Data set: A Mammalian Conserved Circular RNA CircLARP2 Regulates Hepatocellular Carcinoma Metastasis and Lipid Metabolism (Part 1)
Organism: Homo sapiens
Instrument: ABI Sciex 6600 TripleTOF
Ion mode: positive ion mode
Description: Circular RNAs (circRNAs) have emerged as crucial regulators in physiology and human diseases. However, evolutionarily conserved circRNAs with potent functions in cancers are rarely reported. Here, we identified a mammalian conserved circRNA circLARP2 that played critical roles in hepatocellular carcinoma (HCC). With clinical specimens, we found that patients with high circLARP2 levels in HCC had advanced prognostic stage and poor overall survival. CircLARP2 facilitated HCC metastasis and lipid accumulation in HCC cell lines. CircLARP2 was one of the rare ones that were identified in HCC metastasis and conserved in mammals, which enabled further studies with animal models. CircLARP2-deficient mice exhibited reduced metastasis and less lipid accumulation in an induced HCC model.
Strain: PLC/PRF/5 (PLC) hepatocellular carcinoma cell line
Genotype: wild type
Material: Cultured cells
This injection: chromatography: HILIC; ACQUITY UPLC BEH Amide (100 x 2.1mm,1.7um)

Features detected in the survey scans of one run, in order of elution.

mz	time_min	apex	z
219.2102	18.40	2.4e6	-
733.6846	18.40	2.3e6	1
313.2879	18.40	2.2e6	-
1283.0645	18.40	2.2e6	1
261.2571	18.40	1.8e6	-
299.2725	18.40	1.8e6	-
707.6686	18.40	1.7e6	1
205.1946	18.40	1.7e6	-
285.2567	18.40	1.6e6	-
563.5386	18.41	2.1e7	1
944.8989	18.41	1.2e7	1
946.9132	18.41	1.1e7	1
923.8372	18.41	9.7e6	1
922.8732	18.41	9.0e6	1
287.2726	18.41	6.7e6	1
201.1633	18.41	4.1e6	-
273.2570	18.41	3.8e6	1
589.5179	18.41	3.1e6	1
972.9319	18.41	2.4e6	1
745.6240	18.41	2.0e6	-
1414.3311	18.41	2.0e6	1
245.2257	18.41	2.0e6	-
535.5075	18.41	1.8e6	-
671.6319	18.41	1.7e6	1
1405.3409	18.43	1.1e7	1
875.8403	18.43	8.6e6	1
776.7262	18.43	7.5e6	1
781.6816	18.43	6.1e6	1
901.8557	18.43	4.8e6	1
735.6273	18.43	3.0e6	1
992.8979	18.43	2.7e6	-
939.8142	18.43	1.9e6	-
897.8220	18.44	2.2e7	1
537.5230	18.44	1.6e7	1
647.6305	18.44	7.5e6	1
1410.2949	18.44	2.5e6	1
913.7957	18.44	2.5e6	1
802.7411	18.44	1.7e6	-
866.8513	18.45	2.8e7	1
953.8265	18.45	1.3e7	1
871.8067	18.45	1.2e7	1
828.7573	18.45	8.7e6	1
833.7118	18.45	4.0e6	1
849.8246	18.45	3.8e6	1
1630.5205	18.45	2.5e6	-
664.4559	18.45	2.3e6	-
1379.3264	18.45	2.1e6	1
1655.5331	18.45	1.7e6	1
367.3350	18.46	7.9e6	1
1035.8708	18.46	6.5e6	1
1085.0193	18.46	3.2e6	1
997.9169	18.46	2.5e6	-
677.6182	18.46	2.3e6	-
695.5749	18.46	1.9e6	1
279.2313	18.46	1.8e6	-
854.7728	18.48	2.7e7	1
922.8549	18.48	2.4e7	1
1040.9552	18.48	2.4e7	1
687.6271	18.48	1.4e7	1
1073.0181	18.48	8.3e6	1
1059.0006	18.48	6.8e6	1
927.8108	18.48	6.2e6	1
1099.0346	18.48	5.2e6	1
383.3662	18.48	4.3e6	1
1070.9996	18.48	3.9e6	-
675.6034	18.48	3.9e6	-
837.7458	18.48	2.3e6	-
647.4575	18.48	2.1e6	1
859.7290	18.48	6.6e6	1
1066.9700	18.48	2.6e6	-
1045.9108	18.48	2.1e6	-
1009.8537	18.50	1.1e7	1
1022.9466	18.50	2.1e6	1
1046.9998	18.52	5.2e6	1
1032.9824	18.52	4.2e6	1
932.9038	18.52	3.2e6	1
941.8490	18.53	7.8e6	1
633.6162	18.53	7.4e6	1
983.8380	18.53	6.7e6	1
906.8841	18.53	5.5e6	1
970.9151	18.53	2.7e6	-
662.6152	18.54	6.3e6	-
607.6007	18.54	5.3e6	1
1241.0197	18.54	4.1e6	1
743.6644	18.54	3.7e6	1
911.8394	18.54	2.1e6	1
880.8676	18.54	1.9e6	1
1067.9722	18.54	1.8e6	-
1028.9562	18.56	1.9e7	1
1033.9137	18.56	2.5e6	1
949.8526	18.56	2.2e6	-
729.6757	18.56	1.7e6	1
881.7540	18.56	1.7e6	1
1056.9857	18.57	3.2e6	1
923.8385	18.57	2.1e6	1
1007.8959	18.59	8.4e6	1
974.9467	18.59	6.6e6	1
972.9303	18.59	6.2e6	1
591.5341	18.59	2.4e6	1
1054.9731	18.59	1.9e6	1
617.5494	18.59	1.6e6	1
946.9142	18.60	2.8e7	1
673.6478	18.60	1.6e7	1
563.5386	18.60	1.2e7	1
925.8533	18.60	1.0e7	1
703.6590	18.60	9.4e6	1
951.8681	18.60	8.3e6	1
981.8795	18.60	6.8e6	1
677.6455	18.60	4.5e6	1
929.8867	18.60	2.8e6	1
783.6970	18.61	1.9e7	1
537.5231	18.61	1.2e7	1
950.9074	18.61	1.1e7	1
675.6618	18.61	5.3e6	1
1518.3853	18.61	3.0e6	1
251.2000	18.61	2.3e6	-
1020.9292	18.61	2.3e6	-
763.6581	18.61	2.0e6	1
1539.4526	18.61	1.6e6	1
778.7417	18.63	2.3e7	1
1513.4355	18.63	1.7e7	1
565.5543	18.63	7.1e6	1
593.5854	18.63	4.2e6	-
903.8717	18.63	3.7e6	1
1130.0596	18.63	3.3e6	1
1264.0233	18.63	2.4e6	1
761.7166	18.63	2.0e6	1
806.7725	18.63	1.8e6	1
419.3146	18.63	1.8e6	-
1281.0496	18.64	2.8e7	1
1104.0434	18.64	2.6e7	1
1492.3720	18.64	1.3e7	1
243.2102	18.64	1.2e7	1
257.2258	18.64	1.1e7	1
894.8825	18.64	1.0e7	1
215.1790	18.64	9.3e6	1
287.2726	18.64	9.1e6	1
259.2414	18.64	8.9e6	1
1071.0003	18.64	7.0e6	1
1068.9871	18.64	6.2e6	1
201.1633	18.64	6.0e6	1
273.2570	18.64	5.6e6	1
233.2258	18.64	5.5e6	1
735.6996	18.64	5.3e6	1
1470.3928	18.64	5.0e6	1
743.6900	18.64	5.0e6	1
203.1790	18.64	4.7e6	1
247.2414	18.64	4.7e6	-
219.2102	18.64	4.3e6	-
1047.9279	18.64	4.1e6	1
217.1946	18.64	3.7e6	-
773.6556	18.64	3.5e6	1
261.2571	18.64	3.4e6	-
245.2257	18.64	2.9e6	-
1365.1452	18.64	2.7e6	1
899.8384	18.64	2.6e6	1
1309.0797	18.64	2.4e6	1
1286.0044	18.64	2.3e6	1
299.2726	18.64	2.3e6	-
535.5076	18.64	2.0e6	1
327.3038	18.64	1.9e6	-
1078.9492	18.64	1.8e6	1
235.2414	18.64	1.7e6	-
649.5902	18.65	2.3e7	1
677.6198	18.65	1.2e7	1
229.1945	18.65	6.5e6	1
631.5645	18.65	5.5e6	1
367.3351	18.65	4.9e6	1
313.2880	18.65	3.0e6	1
285.2567	18.65	1.9e6	-
205.1946	18.65	1.8e6	-
255.2100	18.65	1.6e6	-
1044.9830	18.68	2.6e7	1
1461.4040	18.68	1.4e7	1
651.6053	18.68	1.2e7	1
623.5749	18.68	1.1e7	1
950.8874	18.68	8.2e6	1
606.5524	18.68	5.6e6	-
856.7880	18.68	5.2e6	1
1101.0497	18.68	3.2e6	1
956.8475	18.68	2.4e6	-
955.8433	18.68	2.4e6	-
1087.0335	18.68	2.3e6	1
391.2835	18.68	1.6e6	-
691.6582	18.69	2.2e7	1
1021.9117	18.69	1.9e7	1
995.8959	18.69	1.7e7	1
1467.3623	18.69	4.0e6	1
1075.0339	18.69	3.9e6	1
661.6479	18.69	3.8e6	1
1037.8852	18.69	3.7e6	1
1061.0167	18.69	2.7e6	1
1466.3572	18.69	2.4e6	-
1435.3881	18.69	2.1e6	1
861.7432	18.69	2.1e6	1
726.7100	18.69	1.7e6	-
882.8038	18.71	7.4e6	1
934.9162	18.71	3.6e6	1
1011.8687	18.71	2.9e6	1
960.9357	18.71	2.2e6	1
